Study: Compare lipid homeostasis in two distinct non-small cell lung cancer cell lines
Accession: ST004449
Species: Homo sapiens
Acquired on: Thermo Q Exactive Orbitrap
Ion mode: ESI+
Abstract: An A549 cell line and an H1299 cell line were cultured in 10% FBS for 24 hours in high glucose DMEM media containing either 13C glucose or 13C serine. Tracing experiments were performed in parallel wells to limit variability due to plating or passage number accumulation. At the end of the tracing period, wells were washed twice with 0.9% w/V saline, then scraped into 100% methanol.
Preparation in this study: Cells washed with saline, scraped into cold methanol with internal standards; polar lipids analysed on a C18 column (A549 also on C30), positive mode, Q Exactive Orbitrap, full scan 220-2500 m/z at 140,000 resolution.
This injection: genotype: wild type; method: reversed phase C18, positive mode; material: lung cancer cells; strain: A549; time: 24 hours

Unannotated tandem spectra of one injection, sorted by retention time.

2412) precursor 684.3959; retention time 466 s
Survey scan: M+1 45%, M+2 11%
m/z 121.1349(7%), 140.0559(7%), 344.8141(7%), 407.1653(7%), 410.1575(7%), 514.8578(8%), 569.4021(100%).

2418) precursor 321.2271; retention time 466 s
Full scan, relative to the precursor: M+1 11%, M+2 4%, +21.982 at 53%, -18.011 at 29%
m/z 52.9724(45%), 53.0700(38%), 80.9477(50%), 81.0696(54%), 98.9842(100%), 163.0326(58%).

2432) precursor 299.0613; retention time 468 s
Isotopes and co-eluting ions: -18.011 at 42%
m/z 62.9816(5%), 64.9771(4%), 66.0931(4%), 91.0575(9%), 227.0400(10%), 268.9953(22%), 283.0481(49%), 285.0270(100%), 299.0620(29%).

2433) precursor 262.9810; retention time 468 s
m/z 213.8138(92%), 262.9832(100%).

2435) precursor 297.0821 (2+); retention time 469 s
m/z 73.0467(2%), 91.0572(3%), 225.0424(2%), 266.9981(4%), 281.0501(9%), 283.0296(19%), 299.0608(100%).

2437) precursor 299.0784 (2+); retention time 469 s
m/z 73.0467(2%), 268.9961(3%), 283.0482(11%), 285.0270(19%), 301.0585(100%).

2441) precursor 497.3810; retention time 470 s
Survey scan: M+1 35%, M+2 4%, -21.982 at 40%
m/z 65.9177(36%), 89.0595(100%), 103.9062(42%), 121.1098(60%), 131.8254(50%).

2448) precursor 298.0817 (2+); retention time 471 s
m/z 226.0425(2%), 267.9991(2%), 282.0506(8%), 284.0301(17%), 300.0615(100%).

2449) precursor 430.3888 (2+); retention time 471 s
m/z 85.0282(2%), 98.9840(19%), 208.9521(3%), 210.9502(2%), 311.2935(100%), 430.3878(28%).

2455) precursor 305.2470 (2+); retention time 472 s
m/z 64.9774(27%), 69.0698(10%), 81.0697(4%), 91.0543(4%), 95.0853(14%), 107.0852(5%), 109.1009(7%), 113.8774(3%), 121.1009(7%), 123.1165(5%), 125.1325(6%), 135.1161(20%), 149.1318(9%), 161.1322(5%), 163.1477(8%), 164.9207(5%), 169.0518(3%), 171.0309(4%), 177.1636(11%), 189.1634(6%), 203.1793(13%), 214.8726(3%), 222.9667(7%), 259.2414(100%), 269.2244(5%), 273.3021(3%), 287.2368(10%), 305.2477(10%).

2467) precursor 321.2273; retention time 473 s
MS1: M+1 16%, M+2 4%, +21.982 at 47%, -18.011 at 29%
m/z 62.9818(27%), 98.9839(100%), 104.0945(34%), 144.8470(31%), 167.7936(32%), 299.1677(35%).

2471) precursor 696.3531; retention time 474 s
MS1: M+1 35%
m/z 58.0895(3%), 59.0604(5%), 60.0557(100%), 70.0906(3%), 325.7506(4%).

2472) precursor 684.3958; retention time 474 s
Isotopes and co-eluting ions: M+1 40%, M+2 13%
m/z 70.6419(6%), 72.5983(6%), 97.4202(6%), 166.4943(7%), 219.4774(8%), 253.3921(7%), 315.4956(8%), 355.6021(7%), 401.2081(7%), 569.4002(100%).

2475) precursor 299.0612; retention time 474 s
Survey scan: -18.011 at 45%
m/z 53.9689(4%), 64.0437(5%), 73.0470(7%), 89.0277(6%), 91.0574(13%), 215.8343(6%), 225.0414(9%), 227.0397(10%), 268.9954(13%), 283.0486(49%), 285.0270(100%), 299.0620(28%).

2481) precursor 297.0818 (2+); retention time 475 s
m/z 91.0572(3%), 225.0426(3%), 266.9983(3%), 281.0499(9%), 283.0297(19%), 299.0608(100%).

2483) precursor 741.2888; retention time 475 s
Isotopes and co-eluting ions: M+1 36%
m/z 91.0197(7%), 91.9913(15%), 104.9921(29%), 149.8494(7%), 194.8422(7%), 321.8922(8%), 445.9294(8%), 659.2861(100%).

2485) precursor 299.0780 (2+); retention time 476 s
m/z 91.0571(2%), 268.9955(3%), 283.0481(9%), 285.0271(18%), 301.0587(100%).

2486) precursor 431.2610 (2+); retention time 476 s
m/z 51.1710(4%), 51.4967(4%), 67.5190(6%), 74.4168(5%), 74.9995(7%), 89.0503(5%), 93.1549(5%), 98.9839(82%), 119.9843(5%), 120.9206(5%), 163.8114(7%), 171.3068(5%), 208.9523(5%), 210.9498(7%), 311.2939(30%), 312.2971(100%).

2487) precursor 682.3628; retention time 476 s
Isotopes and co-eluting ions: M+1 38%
m/z 91.9915(100%), 117.9669(46%), 175.0370(56%), 264.0784(52%), 273.9953(57%), 366.2389(57%).

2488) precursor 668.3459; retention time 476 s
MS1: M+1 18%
m/z 84.9284(30%), 280.1698(28%), 371.3924(29%), 392.7465(31%), 470.3373(31%), 525.1784(76%), 551.6466(34%), 563.6847(34%), 581.2429(100%), 637.3054(63%).

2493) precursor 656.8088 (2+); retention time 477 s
m/z 126.0491(3%), 195.8059(3%), 298.3310(3%), 337.0241(6%), 338.0263(5%), 393.0854(6%), 394.0889(6%), 395.0891(7%), 470.1192(3%), 471.1209(5%), 525.1795(17%), 526.1827(19%), 527.1853(29%), 581.2412(36%), 582.2454(22%), 583.2474(100%), 584.2506(7%), 637.3052(26%), 638.3048(5%), 639.2087(5%), 639.3104(73%), 640.3118(4%), 659.2856(59%), 660.2911(9%), 962.1877(3%), 1087.6549(3%), 1249.0419(3%), 1277.1279(3%).

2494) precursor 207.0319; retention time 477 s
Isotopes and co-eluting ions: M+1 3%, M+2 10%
m/z 60.0554(35%), 109.1008(44%), 112.8864(39%), 123.1168(45%), 207.0308(100%).

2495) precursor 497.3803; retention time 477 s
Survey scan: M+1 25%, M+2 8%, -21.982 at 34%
m/z 71.9890(100%), 91.8755(74%), 120.8361(80%), 262.1878(89%).

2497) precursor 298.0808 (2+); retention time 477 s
m/z 73.0467(2%), 267.9990(3%), 282.0506(9%), 284.0303(17%), 300.0615(100%).

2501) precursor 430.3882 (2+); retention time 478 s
m/z 98.9840(26%), 208.9525(3%), 311.2938(100%), 430.3889(16%).

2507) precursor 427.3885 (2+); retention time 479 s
m/z 88.9871(2%), 112.3029(2%), 262.9802(3%), 306.8511(3%), 324.3252(100%), 407.8474(2%).

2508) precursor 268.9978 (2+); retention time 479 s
m/z 55.0543(2%), 62.9818(6%), 69.0698(4%), 81.0696(3%), 85.1009(2%), 95.0851(3%), 104.9921(100%), 109.1014(3%), 181.0825(2%), 186.9951(6%).

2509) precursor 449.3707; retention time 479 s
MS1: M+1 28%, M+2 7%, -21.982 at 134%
m/z 53.9099(14%), 67.8954(15%), 99.1052(13%), 126.0522(51%), 160.8091(13%), 306.8517(18%), 346.3080(38%), 391.3653(83%), 405.2004(17%), 449.3682(100%).

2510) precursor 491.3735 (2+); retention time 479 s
m/z 73.2664(23%), 85.1007(31%), 87.6148(26%), 87.7372(26%), 89.0595(100%), 116.7299(28%), 133.0856(98%), 371.1587(52%), 467.8817(29%), 560.2252(29%), 598.5569(30%), 644.8956(28%), 703.2937(32%), 833.6298(32%), 922.8547(32%).

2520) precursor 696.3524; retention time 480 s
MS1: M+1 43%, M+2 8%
m/z 59.0604(3%), 60.0557(100%), 65.9446(3%), 85.9815(3%), 91.9985(3%), 339.3062(4%), 549.2708(4%).

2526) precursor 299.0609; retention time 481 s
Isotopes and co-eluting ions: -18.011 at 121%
m/z 73.0469(6%), 74.0294(4%), 89.0206(4%), 91.0572(10%), 91.9911(6%), 104.0873(5%), 227.0408(7%), 232.8120(5%), 268.9958(19%), 283.0486(39%), 285.0274(100%), 299.0605(15%).

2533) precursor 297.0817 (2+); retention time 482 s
m/z 73.0466(2%), 91.0572(3%), 225.0426(3%), 266.9985(4%), 281.0502(8%), 283.0296(19%), 299.0608(100%).

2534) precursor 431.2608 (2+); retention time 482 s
m/z 54.5769(7%), 60.4819(6%), 74.9999(8%), 91.0741(7%), 98.9840(100%), 112.9995(6%), 127.0104(7%), 208.9533(12%), 238.4231(7%), 247.7904(8%), 250.3256(9%), 311.2967(8%), 312.2955(33%), 453.8094(8%).

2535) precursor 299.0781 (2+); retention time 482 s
m/z 91.0572(3%), 227.0402(2%), 268.9953(4%), 283.0486(9%), 285.0273(21%), 301.0583(100%).

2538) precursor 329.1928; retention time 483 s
m/z 98.9839(100%), 123.0414(9%), 164.9203(13%), 174.9915(10%), 197.0771(8%), 255.1196(6%).

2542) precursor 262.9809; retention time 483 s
m/z 204.9111(65%), 245.2255(70%), 262.9809(100%).

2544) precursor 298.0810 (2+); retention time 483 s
m/z 91.0573(2%), 267.9975(3%), 282.0498(10%), 284.0301(19%), 300.0615(100%).

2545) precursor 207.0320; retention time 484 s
m/z 60.0556(84%), 81.0701(36%), 91.0541(38%), 109.1010(44%), 189.8990(39%), 207.0325(100%).

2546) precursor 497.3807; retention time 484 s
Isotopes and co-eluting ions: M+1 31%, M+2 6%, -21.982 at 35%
m/z 103.0105(82%), 213.0112(88%), 430.8182(100%), 493.2379(93%).

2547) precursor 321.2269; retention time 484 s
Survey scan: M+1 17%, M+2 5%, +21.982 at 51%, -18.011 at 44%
m/z 80.9475(81%), 92.0453(45%), 98.9840(100%), 104.0438(46%), 171.1585(58%).

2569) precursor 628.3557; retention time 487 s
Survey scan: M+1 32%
m/z 52.0713(15%), 56.9658(15%), 84.0000(16%), 96.9855(17%), 104.1067(100%), 110.8959(18%), 146.9822(23%), 214.9152(20%), 247.0051(19%), 369.2896(19%), 411.3445(28%), 465.2305(46%), 487.2773(56%), 594.9203(23%).

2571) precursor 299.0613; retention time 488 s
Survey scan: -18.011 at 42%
m/z 55.9880(5%), 56.9462(4%), 73.0467(10%), 91.0574(13%), 125.1516(7%), 164.9211(11%), 189.1619(5%), 227.0387(9%), 240.9053(5%), 250.9814(5%), 268.9952(14%), 283.0484(47%), 284.0302(6%), 285.0276(100%), 299.0603(23%).

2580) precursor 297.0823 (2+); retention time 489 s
m/z 73.0467(2%), 91.0571(2%), 225.0424(2%), 266.9986(3%), 281.0499(9%), 283.0296(18%), 299.0608(100%).

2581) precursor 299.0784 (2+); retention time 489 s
m/z 268.9959(2%), 283.0477(10%), 285.0270(16%), 301.0585(100%).

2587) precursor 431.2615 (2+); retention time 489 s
m/z 74.9995(9%), 88.7918(6%), 98.9839(100%), 159.5350(6%), 208.9530(10%), 306.3300(6%), 312.2949(12%), 356.2510(6%).

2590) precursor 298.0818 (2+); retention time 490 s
m/z 73.0467(2%), 91.0571(3%), 267.9987(3%), 282.0509(9%), 284.0300(18%), 300.0615(100%).

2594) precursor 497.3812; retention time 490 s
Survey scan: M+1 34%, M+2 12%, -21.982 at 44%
m/z 90.0840(48%), 210.2239(55%), 312.9907(64%), 317.8468(61%), 497.3799(100%).

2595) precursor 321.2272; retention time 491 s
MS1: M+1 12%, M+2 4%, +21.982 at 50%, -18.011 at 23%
m/z 98.9838(100%), 109.1007(47%), 214.8123(48%), 231.1433(43%).

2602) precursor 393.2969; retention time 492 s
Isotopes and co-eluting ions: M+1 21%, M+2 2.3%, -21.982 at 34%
m/z 64.9775(33%), 72.0580(23%), 211.2282(27%), 261.8341(25%), 393.2972(100%).

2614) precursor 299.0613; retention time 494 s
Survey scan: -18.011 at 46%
m/z 58.9386(4%), 73.0468(9%), 91.0573(7%), 112.8452(6%), 164.9202(8%), 192.0084(5%), 227.0401(8%), 267.0207(6%), 268.9962(22%), 283.0474(49%), 285.0271(100%), 299.0607(33%).

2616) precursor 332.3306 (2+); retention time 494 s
m/z 53.0341(3%), 54.7638(3%), 57.0699(5%), 58.0652(11%), 58.4205(2%), 59.1721(2%), 60.3127(3%), 61.7535(3%), 64.7159(3%), 67.9770(3%), 71.0855(8%), 91.0540(38%), 95.0853(4%), 147.2819(4%), 153.0032(6%), 154.0025(5%), 171.0136(21%), 172.0130(18%), 174.5061(4%), 239.1120(6%), 240.1141(12%), 240.2689(23%), 281.8402(3%), 308.2139(9%), 314.1502(4%), 314.2766(7%), 320.8998(3%), 332.3305(100%).
